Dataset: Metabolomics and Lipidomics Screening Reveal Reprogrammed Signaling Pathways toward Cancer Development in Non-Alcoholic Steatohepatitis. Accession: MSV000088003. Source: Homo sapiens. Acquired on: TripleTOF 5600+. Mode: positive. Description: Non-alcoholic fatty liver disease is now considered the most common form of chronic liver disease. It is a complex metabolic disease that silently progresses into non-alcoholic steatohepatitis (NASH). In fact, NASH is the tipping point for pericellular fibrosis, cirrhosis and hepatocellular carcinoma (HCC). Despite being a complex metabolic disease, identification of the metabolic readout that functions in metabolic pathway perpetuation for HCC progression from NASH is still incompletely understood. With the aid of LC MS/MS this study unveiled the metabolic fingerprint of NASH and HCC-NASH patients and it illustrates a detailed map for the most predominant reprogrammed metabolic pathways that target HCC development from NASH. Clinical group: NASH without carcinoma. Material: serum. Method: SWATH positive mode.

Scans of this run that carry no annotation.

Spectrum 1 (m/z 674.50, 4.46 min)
# Tall (40-100%)
341.018 355.068 429.089 430.085
# Medium (10-40%)
112.897 221.079 266.998 281.048 295.110 343.029 356.071 357.060 400.984 431.089 432.091 444.102 546.697 560.707 654.232 664.520 666.476 667.388

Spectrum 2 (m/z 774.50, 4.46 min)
# Tall (40-100%)
758.213 759.202 760.225 761.222 768.856
# Medium (10-40%)
112.895 114.892 208.007 242.028 257.989 281.043 283.055 357.055 436.882 471.799 503.112 505.118 549.785 560.580 587.627 664.531 762.213

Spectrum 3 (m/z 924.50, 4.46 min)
# Tall (40-100%)
112.893 908.251
# Medium (10-40%)
114.893 540.550 656.477 740.752 779.903 786.400 798.661 803.505 846.350 892.572 906.269 907.274 919.487 922.020
# Short (0-10%)
116.893 370.745 710.699

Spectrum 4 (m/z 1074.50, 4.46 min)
# Tall (40-100%)
112.897 114.896 832.349 844.330 858.298 878.280 909.490 951.880 968.021 976.542 993.544 996.796 1068.925 1072.215
# Medium (10-40%)
219.029 922.444 955.382 1017.010 1034.959 1053.395 1058.286 1060.235

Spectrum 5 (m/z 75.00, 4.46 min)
# Tall (40-100%)
59.049
# Medium (10-40%)
53.001 60.044 61.037 65.038 69.039
# Short (0-10%)
51.024 53.037 54.006 55.055 56.049 58.064 60.985 67.049 68.048 70.064 71.059 72.042 72.077 73.063

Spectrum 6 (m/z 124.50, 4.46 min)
# Tall (40-100%)
86.095 118.086
# Medium (10-40%)
55.053 58.065 59.048 65.039 69.070 73.064 77.039 84.044 91.054
# Short (0-10%)
51.023 70.065 72.079 79.053 81.070 86.058 87.098 109.009 109.065 114.089 121.029

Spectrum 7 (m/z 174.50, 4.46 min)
# Tall (40-100%)
84.082 136.075 171.113
# Medium (10-40%)
69.070 70.066 77.040 91.055 95.050 119.048 123.044 125.107 147.045 149.023 156.081 157.098 161.094 162.110 163.039 165.053 169.035 170.095 172.117

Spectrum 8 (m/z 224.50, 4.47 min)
# Tall (40-100%)
149.020 205.157
# Medium (10-40%)
69.068 70.065 91.053 111.117 113.034 119.086 129.069 142.085 145.101 159.066 165.060 176.063 177.056 177.127 203.050 203.141 206.163 217.159 219.174 220.180

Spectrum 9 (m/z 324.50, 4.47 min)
# Tall (40-100%)
69.067 149.022 176.064 192.039 197.926 199.166 301.143
# Medium (10-40%)
98.985 112.899 132.102 136.049 162.067 164.922 165.056 180.899 194.084 203.053 207.035 223.061 252.997 297.072 308.104

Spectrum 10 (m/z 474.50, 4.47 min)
# Tall (40-100%)
341.018 429.085 445.118 446.119
# Medium (10-40%)
147.064 149.050 207.031 221.083 281.050 295.099 324.989 342.017 343.014 369.123 370.118 371.115 430.093 431.086 447.115 459.171 462.156 463.152

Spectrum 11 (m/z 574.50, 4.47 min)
# Tall (40-100%)
112.897 114.897 192.043 207.029 219.019 221.081 222.086 223.084 281.059 296.104 356.075 534.198 550.213 551.224
# Medium (10-40%)
242.021 295.100 338.882 416.873 419.872 431.069 508.785 545.476

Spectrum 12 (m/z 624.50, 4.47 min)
# Tall (40-100%)
355.070 356.073 610.181 611.187 612.188
# Medium (10-40%)
73.046 112.896 221.086 267.000 281.054 357.065 400.987 613.171 614.184
# Short (0-10%)
147.067 207.029 222.085 282.053 326.972 415.021 593.716 613.219
